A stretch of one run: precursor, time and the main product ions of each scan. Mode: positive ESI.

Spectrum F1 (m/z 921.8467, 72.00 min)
577.623:876 579.626:870 592.723:989 593.663:664 594.742:434 605.630:640 621.765:388 622.628:520 639.729:491 861.867:405 865.851:999 903.375:345 904.108:643 904.944:565

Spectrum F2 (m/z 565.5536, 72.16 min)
127.108:186 141.107:274 155.134:232 169.217:332 182.962:241 225.181:312 239.236:275 281.267:999 291.319:275 297.316:400 299.328:234 309.370:878 547.598:726 548.557:473

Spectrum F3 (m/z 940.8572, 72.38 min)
591.579:97 592.636:321 593.615:274 640.628:88 641.624:128 655.644:62 923.100:99 923.884:999

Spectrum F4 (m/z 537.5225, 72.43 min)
99.050:106 113.128:103 127.112:170 141.169:232 151.118:55 155.105:167 169.140:210 183.155:120 225.196:412 253.293:110 281.238:999 297.361:399 309.386:92 520.424:75

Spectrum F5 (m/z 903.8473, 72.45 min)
577.591:44 578.659:49 601.658:46 602.626:115 603.651:446 604.597:999 606.769:41 630.729:41 886.102:84 887.002:276

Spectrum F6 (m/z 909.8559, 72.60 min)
578.628:103 579.631:241 580.644:210 581.652:124 605.679:119 606.683:554 607.680:999 608.649:919 609.648:418 610.638:283 634.686:111 635.686:232 636.672:206 892.925:127

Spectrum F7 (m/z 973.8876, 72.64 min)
311.247:209 591.682:205 592.650:156 645.658:999 646.658:162 649.699:148 658.574:129 672.807:124 673.791:177 674.727:354 685.807:149 691.748:467 955.942:585 956.928:620

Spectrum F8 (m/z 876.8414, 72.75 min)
575.588:67 577.611:999 603.635:467 605.629:49 859.873:180

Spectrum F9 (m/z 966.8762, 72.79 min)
127.957:690 138.995:691 353.052:722 363.918:927 364.007:775 506.302:769 609.110:848 616.064:915 667.084:865 754.475:999

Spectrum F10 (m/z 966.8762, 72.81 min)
611.663:43 617.632:46 619.649:493 620.653:137 621.642:124 639.695:69 667.653:78 693.657:78 949.848:999

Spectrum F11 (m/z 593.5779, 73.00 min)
141.126:439 155.178:729 169.151:670 183.164:986 197.244:498 281.322:418 291.353:992 307.371:525 310.386:999 311.376:488 324.366:646 325.329:777 337.403:564 575.558:806

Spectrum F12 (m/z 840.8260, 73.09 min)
449.206:105 551.524:117 559.475:110 566.733:206 567.641:246 595.811:88 780.925:152 781.738:130 782.714:159 805.753:102 812.975:120 822.859:999 823.702:302 824.344:152

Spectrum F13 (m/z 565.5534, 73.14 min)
309.365:50 310.347:43 328.369:999 370.382:93 412.480:173

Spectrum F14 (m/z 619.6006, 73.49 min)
135.057:63 149.136:70 151.042:56 191.108:57 219.161:59 233.256:71 247.282:68 307.310:88 309.283:65 337.324:72 345.393:403 363.388:999 373.430:165 601.621:69

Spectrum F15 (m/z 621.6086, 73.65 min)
141.073:328 183.166:262 197.169:329 225.214:247 239.137:308 309.319:402 364.383:475 365.450:491 393.466:248 509.301:225 561.356:248 565.400:242 603.472:999 604.638:681

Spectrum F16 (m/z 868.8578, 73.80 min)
538.816:133 560.722:289 564.666:172 615.594:126 616.819:792 783.884:253 792.746:139 796.124:139 809.897:173 810.979:261 833.637:389 851.059:745 851.865:999 852.914:181

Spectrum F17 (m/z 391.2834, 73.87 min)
70.976:120 113.029:285 148.937:999 166.922:209 260.962:176 279.097:898 373.366:93

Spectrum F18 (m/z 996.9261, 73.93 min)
647.768:87 649.813:423 650.736:89 651.830:110 653.615:99 675.848:100 695.670:44 723.756:142 739.888:57 936.964:103 939.120:55 962.041:59 979.340:466 980.092:999

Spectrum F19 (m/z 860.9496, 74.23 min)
97.101:37 111.116:34 113.152:26 118.040:30 130.088:24 184.073:148 194.209:28 370.362:44 496.547:31 572.653:32 640.052:26 740.640:31 747.949:26 860.951:999

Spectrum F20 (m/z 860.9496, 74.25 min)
842.863:134 843.966:999

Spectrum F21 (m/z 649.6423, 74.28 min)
141.096:131 155.201:190 169.163:144 183.184:221 211.133:205 225.206:234 281.347:201 309.180:131 393.436:764 589.568:287 593.408:362 631.569:999 632.526:763 633.328:180

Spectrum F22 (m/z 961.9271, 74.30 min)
577.704:73 578.607:123 606.715:86 634.776:102 648.861:145 660.736:94 661.798:300 662.747:610 674.826:77 687.773:360 688.809:802 927.166:102 943.624:67 945.050:999

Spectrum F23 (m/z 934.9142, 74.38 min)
121.044:218 137.175:218 150.170:309 184.073:302 201.128:999 202.130:342 250.955:249 264.285:289 411.067:253 630.673:237 635.616:277

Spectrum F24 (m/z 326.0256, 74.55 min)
187.076:55 205.224:41 238.160:41 265.929:999 267.054:503 269.241:48 281.233:42 307.301:46 308.184:732 309.206:204

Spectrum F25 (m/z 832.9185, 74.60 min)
183.978:348 185.056:163 221.099:91 281.128:120 355.114:352 356.236:177 507.490:102 772.584:110 773.468:65 797.764:137 801.010:78 814.858:509 815.799:999 832.916:954

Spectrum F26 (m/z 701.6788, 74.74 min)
295.105:116 351.363:159 364.316:329 365.424:97 391.445:368 401.340:416 419.514:403 641.649:101 643.285:101 657.623:103 666.432:130 683.595:999 684.645:826 685.570:258

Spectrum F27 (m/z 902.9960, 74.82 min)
590.725:51 591.872:45 603.596:322 843.569:48 885.047:369 886.026:999

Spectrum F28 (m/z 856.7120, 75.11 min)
184.003:999 592.664:71 728.150:41 838.219:54 839.080:140

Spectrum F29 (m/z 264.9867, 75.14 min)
221.992:89 222.977:999 223.978:918 224.979:461 264.986:282

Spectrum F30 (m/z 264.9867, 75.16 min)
95.097:50 111.105:47 135.137:54 137.141:97 149.133:47 151.191:61 191.170:84 205.217:88 207.145:54 222.188:65 223.276:53 237.260:51 247.212:999 248.222:110

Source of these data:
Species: Homo sapiens
Mass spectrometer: LTQ Orbitrap Velos
Sample: material: Calu-3 2B4 cells; time: 7 hours; treatment: MERS-CoV delta16 mutant infection; method: lipidomics, positive mode
Dataset: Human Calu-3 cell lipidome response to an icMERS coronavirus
